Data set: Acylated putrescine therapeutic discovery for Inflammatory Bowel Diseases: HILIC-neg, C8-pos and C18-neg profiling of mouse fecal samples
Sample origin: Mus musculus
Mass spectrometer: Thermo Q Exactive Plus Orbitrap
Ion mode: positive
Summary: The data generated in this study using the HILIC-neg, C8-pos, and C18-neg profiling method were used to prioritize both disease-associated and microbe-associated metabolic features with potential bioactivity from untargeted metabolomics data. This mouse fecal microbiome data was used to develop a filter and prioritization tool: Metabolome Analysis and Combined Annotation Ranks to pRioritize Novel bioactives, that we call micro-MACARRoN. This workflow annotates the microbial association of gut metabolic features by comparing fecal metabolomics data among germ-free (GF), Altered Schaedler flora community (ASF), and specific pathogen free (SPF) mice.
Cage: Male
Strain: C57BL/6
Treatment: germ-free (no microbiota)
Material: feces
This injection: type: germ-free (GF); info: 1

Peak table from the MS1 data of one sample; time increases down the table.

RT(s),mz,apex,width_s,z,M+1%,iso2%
793,246.943,5.5e5,132,-,-,-
793,238.067,4.6e5,121,-,-,-
793,329.004,2.9e5,307,1,13,-
795,910.836,7.8e5,5,1,74,28
795,915.792,5.7e5,5,1,70,-
796,350.892,7.5e5,127,-,-,-
796,280.188,2.9e5,128,-,-,-
798,412.862,3.4e5,98,-,-,-
801,993.875,6.7e5,5,1,73,27
801,988.920,9.3e5,4,1,75,30
802,1002.935,2.3e5,4,1,91,32
804,326.931,3.7e5,107,1,9,-
806,330.068,2.2e5,108,-,-,-
808,296.219,1.2e6,133,-,-,-
808,306.276,6.6e5,121,-,-,-
808,418.879,4.6e5,106,-,-,-
808,264.960,2.9e5,133,-,-,-
808,252.045,2.5e5,110,-,-,-
808,356.909,2.4e5,121,-,-,-
808,442.921,2.3e5,92,-,-,-
808,504.892,2.1e5,95,-,-,-
811,288.921,9.8e5,143,-,-,-
811,315.336,2.6e5,134,-,-,-
812,409.382,3.6e5,7,-,-,-
812,995.891,7.7e5,5,-,-,-
812,232.928,2.0e5,128,-,-,-
812,243.214,8.1e5,211,-,-,-
812,344.875,3.3e5,99,-,-,-
812,480.850,2.3e5,102,-,-,-
812,1004.951,2.3e5,5,1,80,37
812,990.935,1.2e6,5,1,77,31
813,996.894,6.0e5,5,1,38,12
816,912.852,3.0e5,5,1,69,-
816,917.807,2.2e5,4,1,68,25
817,278.245,4.0e5,123,-,-,-
819,417.368,5.0e5,167,-,-,-
819,297.223,2.2e5,113,-,-,-
821,220.934,7.9e5,163,1,4,-
821,298.041,4.7e5,136,-,-,-
821,366.029,2.3e5,116,-,-,-
822,370.387,4.6e5,144,-,-,-
822,258.943,2.6e5,114,-,-,-
826,294.919,2.9e5,92,-,-,-
829,332.948,2.7e5,122,-,-,-
836,222.994,4.5e5,123,-,-,-
850,409.382,3.5e5,11,-,-,-
851,978.899,2.1e5,6,1,65,-
858,1056.981,1.1e6,6,1,84,36
861,1061.937,2.9e5,9,1,79,-
865,282.904,4.4e5,7,-,-,-
865,228.933,3.3e5,8,1,6,-
865,350.892,2.1e5,7,1,8,-
865,296.920,2.5e5,9,-,-,-
